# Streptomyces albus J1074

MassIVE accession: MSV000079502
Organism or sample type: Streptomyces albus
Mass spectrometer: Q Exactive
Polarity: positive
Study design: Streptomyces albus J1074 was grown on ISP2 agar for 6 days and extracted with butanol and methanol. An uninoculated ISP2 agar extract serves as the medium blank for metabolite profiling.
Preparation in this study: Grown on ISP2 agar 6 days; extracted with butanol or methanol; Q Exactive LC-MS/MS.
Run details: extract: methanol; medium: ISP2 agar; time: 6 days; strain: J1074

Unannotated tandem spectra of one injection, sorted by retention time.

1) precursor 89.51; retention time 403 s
87.005 100%; 87.506 3%

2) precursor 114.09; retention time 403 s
81.996 1%; 90.948 40%; 91.002 4%; 96.081 4%; 97.066 2%; 100.006 1%; 108.959 2%; 114.092 100%

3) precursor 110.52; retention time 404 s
87.005 100%; 88.005 37%; 90.948 5%; 96.010 5%; 97.010 11%

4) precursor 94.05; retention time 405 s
80.035 23%; 80.906 3%; 82.014 100%; 92.058 5%

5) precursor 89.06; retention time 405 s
86.506 2%; 87.005 100%

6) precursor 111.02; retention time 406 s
87.005 8%; 88.005 100%; 97.010 28%

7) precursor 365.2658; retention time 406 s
279.104 6%; 281.120 65%; 299.132 29%; 301.146 77%; 319.156 49%; 365.265 100%

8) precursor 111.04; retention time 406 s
87.005 7%; 88.005 100%; 97.010 27%

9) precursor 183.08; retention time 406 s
88.933 3%; 90.948 6%; 95.086 3%; 97.969 4%; 102.949 4%; 105.034 89%; 113.964 100%; 130.966 5%; 131.974 16%; 137.964 3%; 141.959 34%; 148.977 3%; 155.975 13%; 159.969 18%; 177.957 7%; 183.081 25%

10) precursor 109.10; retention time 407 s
81.034 4%; 81.071 33%; 86.007 92%; 88.953 4%; 95.012 3%; 109.102 100%

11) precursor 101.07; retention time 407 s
83.050 100%; 84.089 8%; 89.002 52%; 90.001 15%; 98.008 21%; 101.071 82%

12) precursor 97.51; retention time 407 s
86.007 100%; 86.040 9%

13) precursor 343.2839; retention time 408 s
81.070 84%; 83.086 56%; 93.070 22%; 95.086 100%; 97.102 48%; 107.086 35%; 109.101 44%; 111.117 22%; 121.101 96%; 123.117 28%; 135.117 82%; 137.133 19%; 149.132 42%; 163.148 30%; 177.164 21%; 233.226 52%; 251.237 58%; 325.274 49%

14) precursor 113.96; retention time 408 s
81.996 3%; 83.086 2%; 90.948 100%; 91.001 15%; 96.081 12%; 97.065 3%; 108.959 8%; 113.964 58%

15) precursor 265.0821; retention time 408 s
136.039 21%; 154.050 3%; 164.034 15%; 177.091 4%; 191.081 8%; 237.087 100%; 247.071 2%; 265.082 10%

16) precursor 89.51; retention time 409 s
87.005 100%; 87.506 2%

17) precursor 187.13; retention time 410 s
83.086 24%; 84.960 5%; 88.022 100%; 95.086 3%; 105.048 4%; 109.101 4%; 116.952 24%; 117.960 12%; 118.968 14%; 119.975 4%; 134.962 7%; 140.997 4%; 142.069 6%; 159.007 3%; 163.965 4%; 187.126 71%

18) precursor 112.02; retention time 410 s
88.005 7%; 88.953 3%; 89.002 100%; 98.008 32%; 107.012 3%

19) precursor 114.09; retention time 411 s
86.097 1%; 90.948 33%; 91.001 5%; 91.058 1%; 96.081 4%; 97.065 1%; 100.006 1%; 108.959 3%; 114.092 100%

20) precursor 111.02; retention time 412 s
87.005 7%; 88.005 100%; 97.010 31%

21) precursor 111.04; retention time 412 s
87.005 3%; 88.005 100%; 97.010 38%

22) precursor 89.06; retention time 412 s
86.506 3%; 87.005 100%

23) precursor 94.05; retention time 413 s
80.035 30%; 82.014 100%; 83.015 4%

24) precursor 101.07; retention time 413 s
83.050 100%; 84.089 12%; 89.002 44%; 90.001 12%; 98.008 11%; 101.071 54%

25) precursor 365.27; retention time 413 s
187.204 6%; 281.120 32%; 283.136 21%; 299.130 19%; 301.145 100%; 319.156 43%; 365.266 70%

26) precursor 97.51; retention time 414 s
86.007 100%; 90.949 7%

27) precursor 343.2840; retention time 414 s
81.070 57%; 83.086 42%; 93.070 23%; 95.086 87%; 97.065 22%; 97.102 54%; 107.086 28%; 109.101 42%; 111.117 20%; 121.101 78%; 123.117 31%; 135.117 100%; 149.132 51%; 151.148 18%; 163.148 34%; 233.226 71%; 251.237 53%; 325.274 40%

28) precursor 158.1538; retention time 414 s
102.092 27%; 158.154 100%

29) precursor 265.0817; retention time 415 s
136.039 23%; 154.050 3%; 164.034 13%; 177.091 5%; 191.081 7%; 237.087 100%; 247.073 3%; 265.082 8%

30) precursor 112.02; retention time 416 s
88.005 6%; 89.002 100%; 98.008 32%

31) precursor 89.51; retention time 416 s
87.005 100%; 87.506 3%

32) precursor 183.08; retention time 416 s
90.948 6%; 97.969 4%; 102.949 3%; 105.034 100%; 113.964 91%; 114.948 4%; 130.966 2%; 131.974 14%; 132.959 4%; 137.964 4%; 141.959 35%; 148.977 4%; 155.975 17%; 159.946 4%; 159.969 15%; 177.956 7%; 183.080 30%

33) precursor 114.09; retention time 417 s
81.996 1%; 82.014 1%; 90.948 29%; 91.001 6%; 91.058 1%; 96.081 3%; 97.065 1%; 108.958 1%; 114.092 100%

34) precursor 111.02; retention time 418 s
87.005 5%; 88.005 100%; 97.010 30%

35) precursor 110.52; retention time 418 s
87.005 100%; 88.005 57%; 90.948 5%; 96.010 5%; 97.010 17%

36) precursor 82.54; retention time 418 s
80.035 100%

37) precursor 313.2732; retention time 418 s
81.070 26%; 83.086 27%; 85.065 2%; 85.102 33%; 89.060 7%; 91.055 3%; 95.086 51%; 97.102 19%; 103.076 2%; 109.101 37%; 111.117 3%; 123.117 18%; 130.938 2%; 137.133 3%; 165.162 2%; 257.247 10%; 313.273 100%

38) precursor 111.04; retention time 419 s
87.005 4%; 88.005 100%; 97.010 31%

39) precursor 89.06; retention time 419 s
87.005 100%

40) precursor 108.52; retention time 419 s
81.070 28%; 85.007 24%; 86.007 100%; 93.058 5%

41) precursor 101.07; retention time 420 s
83.050 100%; 84.089 8%; 89.002 58%; 90.001 15%; 98.008 19%; 99.006 4%; 101.071 87%

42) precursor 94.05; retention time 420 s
80.035 27%; 82.014 100%

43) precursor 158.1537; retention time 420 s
102.092 26%; 107.001 1%; 158.154 100%

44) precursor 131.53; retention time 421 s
86.097 9%; 87.005 3%; 88.005 100%; 90.904 8%; 97.010 31%; 113.964 6%; 115.964 30%; 116.972 6%; 121.966 12%

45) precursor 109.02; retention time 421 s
81.070 32%; 86.007 100%; 95.012 2%; 107.086 2%

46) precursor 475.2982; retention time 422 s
251.046 44%; 307.109 100%; 363.172 77%

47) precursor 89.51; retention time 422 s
87.005 100%; 87.506 2%

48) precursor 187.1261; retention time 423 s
83.086 18%; 84.960 4%; 88.022 100%; 88.994 3%; 105.049 4%; 108.850 3%; 109.102 4%; 116.952 34%; 117.960 19%; 118.968 19%; 119.976 18%; 123.835 3%; 141.983 5%; 142.068 3%; 145.955 4%; 163.965 4%; 163.989 3%; 187.126 82%

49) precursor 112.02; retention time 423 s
88.005 8%; 88.953 2%; 89.002 100%; 98.008 34%

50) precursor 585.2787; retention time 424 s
124.037 8%; 186.016 100%; 200.033 2%; 215.079 9%; 243.074 76%; 259.068 21%; 287.063 30%; 321.203 9%; 422.251 9%

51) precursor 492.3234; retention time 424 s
251.046 10%; 307.109 47%; 363.172 100%; 419.233 10%

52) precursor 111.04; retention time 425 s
87.005 3%; 88.005 100%; 97.010 33%

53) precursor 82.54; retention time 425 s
80.035 100%

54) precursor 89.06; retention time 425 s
86.506 2%; 87.005 100%

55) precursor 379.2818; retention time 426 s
112.131 4%; 124.034 4%; 293.120 17%; 295.136 77%; 297.151 25%; 313.145 27%; 315.161 100%; 326.834 6%; 333.173 43%; 379.283 26%

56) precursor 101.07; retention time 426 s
83.050 100%; 84.089 7%; 89.002 72%; 90.001 14%; 98.008 16%; 99.006 4%; 101.071 82%

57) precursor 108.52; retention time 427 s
80.058 3%; 81.034 4%; 81.070 23%; 85.007 24%; 86.007 100%; 88.005 4%; 95.012 3%

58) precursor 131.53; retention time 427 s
86.097 4%; 88.005 100%; 90.904 4%; 97.010 33%; 113.964 4%; 115.964 26%; 116.972 5%; 121.966 8%

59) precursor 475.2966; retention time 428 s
251.046 46%; 307.109 100%; 363.172 79%

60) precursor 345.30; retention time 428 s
81.070 50%; 83.086 49%; 85.102 22%; 95.086 100%; 97.102 57%; 103.076 2%; 109.101 62%; 111.117 14%; 123.117 33%; 137.132 14%; 144.108 3%; 151.148 9%; 165.164 3%; 235.242 3%; 271.264 8%; 296.810 2%; 297.220 3%; 327.289 47%
